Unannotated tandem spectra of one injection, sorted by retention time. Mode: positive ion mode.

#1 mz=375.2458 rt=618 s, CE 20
{"mz": [375.2449,61.0383,43.0526,147.1140,180.1088,133.0997,55.0532,223.1496,256.2629,356.2175,126.9959,67.0541,345.1974,55.0166,214.0610,239.0901,40.9604,201.1209,356.2611,160.1177,216.1062,133.6534,131.0860,170.0137,43.5592,268.2145,61.7396,224.0110,262.1793,359.1835,303.0467],
 "intensity": [999,487,181,175,169,146,143,143,137,137,130,127,127,124,124,121,118,115,111,108,102,95,92,86,76,76,54,54,51,51,32]}

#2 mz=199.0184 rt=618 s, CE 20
{"mz": [69.0701,40.7113,43.6508,48.0165,52.6449,53.0494,53.3704,54.6432,58.6456,62.6401,67.8143,84.1358,93.4678,100.8929,105.5038,115.0329],
 "intensity": [999,204,204,204,204,204,204,204,204,204,204,204,204,204,204,204]}

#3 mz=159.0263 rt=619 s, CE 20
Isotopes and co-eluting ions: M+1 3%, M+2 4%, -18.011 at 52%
{"mz": [53.0025,57.9339,56.9420,85.0274,64.0174,138.9881],
 "intensity": [999,830,576,508,322,152]}

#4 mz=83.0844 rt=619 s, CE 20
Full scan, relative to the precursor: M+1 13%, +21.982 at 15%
{"mz": [40.6151,41.6554,49.3698,59.9625,78.3232,78.8247],
 "intensity": [999,999,999,999,999,999]}

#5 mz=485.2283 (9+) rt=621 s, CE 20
{"mz": [309.1986,43.0538,487.2239,45.0331,257.2240,311.1942,41.0450,43.0184,485.2246,310.2036,487.2601,254.1944,189.1615,271.1448,359.1902,121.0638,225.1286,487.3224,107.0835,61.0384,219.1086,309.0912,360.6813,105.0700,159.0276,161.0586,66.8713,258.2300,135.6636,238.0601,177.1086,343.0855,310.2245,275.2360,245.1474,199.0177],
 "intensity": [999,398,398,355,290,254,252,208,184,162,160,154,141,138,135,130,130,127,122,119,119,119,111,108,106,103,97,97,95,95,92,92,87,84,81,79]}

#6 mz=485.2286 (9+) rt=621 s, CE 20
{"mz": [309.2000,487.2225,257.2240,485.2292,311.1927,199.0172,55.0540,141.0151,91.0496,72.0808,87.0424,57.0700,173.1385,121.0765,135.0022,69.0693,189.1259,247.2010,173.0577,181.1545,229.1773,187.0854,198.1326,277.0490,255.1994,331.0076,253.0874,119.0478,258.2273,301.1452,310.2073,469.2335,135.0799,360.2060,488.1695,189.0855],
 "intensity": [999,286,274,178,155,148,142,134,132,117,117,114,114,112,110,97,97,97,93,85,83,78,78,78,72,70,68,66,66,66,66,66,64,64,62,61]}

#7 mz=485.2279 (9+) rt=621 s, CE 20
{"mz": [309.1991,487.2226,311.1964,177.1095,45.0321,73.0271,44.0201,196.0100,89.0586,130.0639,257.2259,157.0622,373.1992,273.2114,210.1195,202.1721,310.2010,485.2279,57.0689,139.1328,201.0216,274.0791,144.0857,159.0750,337.0005,131.0862,61.0374,157.0971,255.0825,147.1121,123.1187,141.0155,203.1414,166.0949,255.2057,309.2362],
 "intensity": [999,521,245,146,142,142,140,128,124,124,124,122,117,115,113,111,111,101,99,95,89,87,86,86,86,84,82,82,80,78,76,76,76,72,68,68]}

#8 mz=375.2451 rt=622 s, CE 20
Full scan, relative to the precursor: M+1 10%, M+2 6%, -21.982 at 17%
{"mz": [375.2467,132.9855,83.0465,357.2735,112.0819,284.0134,139.0587,246.1520,330.1702,57.0690,164.9916,236.0706,136.1103,270.0657,159.1138,101.9693],
 "intensity": [999,134,131,131,129,108,94,87,84,82,80,80,77,73,56,21]}

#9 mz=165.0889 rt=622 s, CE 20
{"mz": [53.0370,44.6680,47.1146,53.4876,57.7714,65.1653,70.1469,80.3953,95.0962,96.2122,105.6943,119.9546,158.9348,162.2531],
 "intensity": [999,173,173,173,173,173,173,173,173,173,173,173,173,173]}

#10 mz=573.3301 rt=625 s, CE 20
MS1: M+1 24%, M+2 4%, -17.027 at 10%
{"mz": [257.2236,283.2382,61.0390,284.2415,258.2245,301.2502,119.0715,219.1716,400.1888,141.0166,205.1602,378.2645,187.1472,399.0393,137.1306,242.1936,70.0653,288.2520,44.0119,155.0844,145.0985,175.1467,133.0986,401.1919,59.0552,62.0590,149.1303,459.2607,451.2887,213.1585,189.1628,321.1761,451.2590,201.1620,275.2354,319.2615],
 "intensity": [999,200,177,135,110,100,70,69,68,65,65,61,58,58,56,56,54,51,50,50,49,49,48,48,46,46,46,45,44,43,41,41,41,40,40,40]}

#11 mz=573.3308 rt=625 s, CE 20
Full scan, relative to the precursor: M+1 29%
{"mz": [257.2220,301.2463,61.0388,135.1161,258.2263,283.2372,175.1474,149.1292,451.2630,136.1174,111.0787,477.2765,141.0171,150.1357,165.0903,201.1595,103.0370,162.1313,161.1316,69.0688,452.2699,149.1489,284.2414,121.0975,222.1527,433.2570,173.1331,384.0955,73.0248,187.1412,259.2309,241.0233,375.1719,399.2279,380.2090,112.0738],
 "intensity": [999,122,119,90,85,77,74,61,58,57,56,56,56,55,54,49,46,46,45,43,43,42,42,41,41,40,38,38,38,36,36,33,31,31,31,30]}

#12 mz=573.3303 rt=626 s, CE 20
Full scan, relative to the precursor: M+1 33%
{"mz": [257.2224,283.2385,258.2260,147.1149,301.2486,201.1587,161.1299,197.0781,415.2413,121.1003,452.2610,159.0270,135.1169,281.2187,433.2621,81.0677,175.1461,95.0853,335.1475,177.1255,197.1072,296.1727,149.1310,401.1798,62.0430,141.0140,284.2416,261.1139,269.2216,397.2485,61.0381,141.0217,187.1434,241.9954,276.2308,119.0303],
 "intensity": [999,134,112,89,75,56,52,50,45,43,43,42,39,37,37,35,34,33,33,30,30,30,30,28,26,26,26,26,25,25,23,23,23,23,23,22]}

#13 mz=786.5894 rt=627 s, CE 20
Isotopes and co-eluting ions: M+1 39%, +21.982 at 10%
{"mz": [184.0704,786.5831,784.5699,185.0719,166.0583,124.9960,492.2487,340.2827,176.1154,168.0988,302.9099,84.0447,345.1647,559.2224,360.2537,485.2332,558.7930,306.1717,317.0799,240.1687,605.5425,769.6448,105.0662,357.2772,414.2934,395.1247,125.9495,519.3107,784.6174,669.0257,696.1563,608.3312,184.9450,696.2712,350.8647,195.1898],
 "intensity": [999,509,256,133,112,107,88,71,68,63,60,55,54,52,51,49,49,46,45,40,40,40,39,39,39,37,36,34,34,30,27,25,22,22,19,18]}

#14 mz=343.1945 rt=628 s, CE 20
{"mz": [55.0536,343.1962,147.1138,114.0653,169.0578,271.6386,219.9768,67.0539,241.1958,70.0640,171.0641,184.0706,102.0504,326.2901,219.1322,155.1379,85.0259,159.0798,325.2861,257.0240,307.1948,46.7743],
 "intensity": [999,937,843,801,552,531,520,510,510,500,479,479,406,395,385,354,333,333,219,208,156,114]}

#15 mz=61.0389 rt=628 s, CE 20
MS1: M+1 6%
{"mz": [61.0113],
 "intensity": [999]}

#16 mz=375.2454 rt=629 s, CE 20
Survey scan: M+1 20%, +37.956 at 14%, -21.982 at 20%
{"mz": [375.2478,272.9690,55.0519,341.1674,267.1660,105.0727,218.1858,328.1629,195.0774,43.0177,359.2225,121.0625,129.0672,357.1999,358.2040,209.1306,308.2014,77.0928,82.0284,138.9992,221.8017,229.0556,230.0414,237.9075,244.8422,271.2478,280.9312,294.8778,358.6953],
 "intensity": [999,279,217,195,188,159,148,141,138,130,127,119,119,112,112,83,36,33,33,33,33,33,33,33,33,33,33,33,33]}

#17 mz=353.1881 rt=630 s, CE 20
{"mz": [353.1889,42.0328,117.0574,137.0567,259.1847,107.0476,61.0398,45.0323,159.0779,133.0837,175.1105,43.0559,147.9783,261.1452,235.0723,93.2780,104.1809,107.5184,110.9449],
 "intensity": [999,871,584,574,531,500,457,436,425,393,383,319,319,266,128,96,96,96,96]}

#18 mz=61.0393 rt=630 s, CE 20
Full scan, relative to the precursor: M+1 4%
{"mz": [56.8588,57.9328],
 "intensity": [999,999]}

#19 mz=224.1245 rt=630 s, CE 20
{"mz": [55.0536,45.0330,55.0177,43.0533,53.0376,59.0481,167.0825,93.0684,79.0539,149.0934,76.0380,131.0827,53.0457,43.0167,65.0387,69.0691,177.0762,105.0679,67.0515,66.0397,96.0535,44.0488,55.7725,81.0690,47.9969,53.7246,55.5743,87.1612,91.9560],
 "intensity": [999,264,253,248,190,188,179,127,116,104,97,95,93,86,83,81,81,79,56,53,51,39,28,26,21,21,21,21,21]}

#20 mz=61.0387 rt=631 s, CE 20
{"mz": [56.5936],
 "intensity": [999]}

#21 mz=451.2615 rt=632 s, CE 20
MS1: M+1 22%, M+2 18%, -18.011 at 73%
{"mz": [277.1371,123.0419,275.1588,278.1724,255.2124,239.1648,257.2274,230.0938,161.0934,199.1485,257.1449,61.0380,147.1143,276.1617,274.1491,155.1358,347.0298,256.1697,199.1669,273.1514,221.1521,287.2308,135.0786,217.0794,224.9506,276.2130,389.2242,72.1007,145.1891,191.8054,206.0211,264.8508,292.2925,303.7311,356.6799,416.8918],
 "intensity": [999,330,299,290,216,211,211,198,194,194,189,185,185,185,180,167,154,141,136,136,128,128,110,106,97,88,48,40,40,40,40,40,40,40,40,40]}

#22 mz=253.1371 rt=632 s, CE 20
{"mz": [41.0388,73.0276,55.0524,135.1111,174.1245,79.0540,134.0172,57.0393,107.0853,251.1683,129.2370,155.0830,88.9104,157.0973,112.9890,128.0589,211.1476,79.6987,163.1481,46.0995,48.8126,51.9618,212.6291],
 "intensity": [999,894,828,561,504,457,457,428,428,409,380,371,361,342,333,266,162,152,143,86,86,86,86]}

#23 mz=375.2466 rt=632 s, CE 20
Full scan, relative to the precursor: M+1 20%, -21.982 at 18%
{"mz": [375.2463,341.2233,125.0904,163.1431,177.1243,195.1375,215.1024,215.1394,151.1077,215.1740,217.0827,301.1782,283.1666,165.0888,120.0904,128.0591,105.0665,203.1050,315.0181,328.1803,205.0908,62.9803,281.1846,161.0616,169.0983,56.9627,159.0262,193.0807,297.1200,258.0907,89.8938,121.8486,131.8591,135.9915,179.1061,232.1057],
 "intensity": [999,117,113,111,109,107,105,100,98,96,96,92,88,86,82,78,70,70,70,66,64,60,60,59,59,57,51,47,43,37,18,18,18,18,18,18]}

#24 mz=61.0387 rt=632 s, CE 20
{"mz": [46.8033],
 "intensity": [999]}

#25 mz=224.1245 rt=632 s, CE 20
{"mz": [55.0532,79.0534,43.0531,55.0174,53.0365,41.0382,67.0538,55.0601,178.1169,43.0177,93.0688,121.0987,178.9632,194.9917,107.0475,119.0838,137.1289,189.0186,95.0640,121.1559,77.0377,124.9635,56.7096,63.4387,84.3753,113.2212,114.9773,139.4555,173.6582],
 "intensity": [999,957,751,619,544,529,486,328,280,275,227,227,217,217,211,206,185,180,127,95,90,53,48,48,48,48,48,48,48]}

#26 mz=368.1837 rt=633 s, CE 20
{"mz": [61.0379,45.0332,60.0797,211.1243,41.0377,72.0449,85.0265,129.0659,153.0871,87.0420,147.1154,131.0320,201.1597,345.0564,44.0503,115.0518,57.0701,210.0749,193.1180,239.1069,161.1277,331.1543,275.0905,81.0900,226.0427,241.0841,269.0083,264.1883,135.0235,161.0636,261.1245,268.1503,199.0180,210.0079,69.0677,132.1327],
 "intensity": [999,923,541,496,450,397,397,381,374,366,366,359,351,343,305,305,297,297,282,275,267,267,259,229,221,221,221,214,206,206,198,191,153,153,84,84]}

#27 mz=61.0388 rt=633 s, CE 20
{"mz": [43.9920,44.5610,58.2011],
 "intensity": [999,999,999]}

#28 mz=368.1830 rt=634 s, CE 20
{"mz": [85.0258,145.1022,44.0503,45.0334,97.1007,58.0720,60.0805,69.0692,165.0900,161.1299,191.1024,144.0981,196.0469,146.0611,160.0584,80.0490,154.0446,256.1697,53.0003,105.0682,81.0687,109.0986,319.1485,269.0627,142.0474,183.0977,217.0848,307.0992,323.1846,45.0566,199.0177,219.1154,149.1295,265.1559,158.0386,227.1236],
 "intensity": [999,683,615,615,572,538,521,504,504,470,452,444,435,427,427,401,401,376,359,359,341,333,333,316,307,307,290,290,290,282,282,265,248,248,222,222]}

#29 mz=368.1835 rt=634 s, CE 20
{"mz": [55.0531,217.0295,60.0802,189.1613,42.0408,194.1093,45.0339,56.0486,81.0715,107.0840,160.0605,41.0372,44.0494,83.0909,189.0551,121.0988,184.9819,207.1731,98.0574,117.0680,132.0490,215.1396,287.2675,186.9563,71.0863,84.0884,161.1295,217.1265,123.1152,69.0689,85.0262,279.1620,123.0244,165.0885,57.0686,151.0383],
 "intensity": [999,758,751,659,496,460,446,439,411,411,404,383,376,376,376,369,361,354,340,340,340,340,333,326,312,312,312,312,305,290,290,290,283,283,262,262]}

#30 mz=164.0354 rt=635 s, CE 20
{"mz": [81.9870,40.0261,122.0034,96.0427,115.8824],
 "intensity": [999,874,656,140,140]}

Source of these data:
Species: Homo sapiens
Mass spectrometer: Bruker TIMS tof MS
Preparation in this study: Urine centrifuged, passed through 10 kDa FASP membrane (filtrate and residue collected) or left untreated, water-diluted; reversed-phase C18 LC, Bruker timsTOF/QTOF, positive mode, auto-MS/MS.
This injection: extract: FASP filtrate; material: urine; sample source: Urine; factor: Metabolite peak Area; chromatography: Reversed phase; Bruker Intensity Solo 1.8 C18-2 (2.1 × 100 mm 1.8 μm 90 Å)
Data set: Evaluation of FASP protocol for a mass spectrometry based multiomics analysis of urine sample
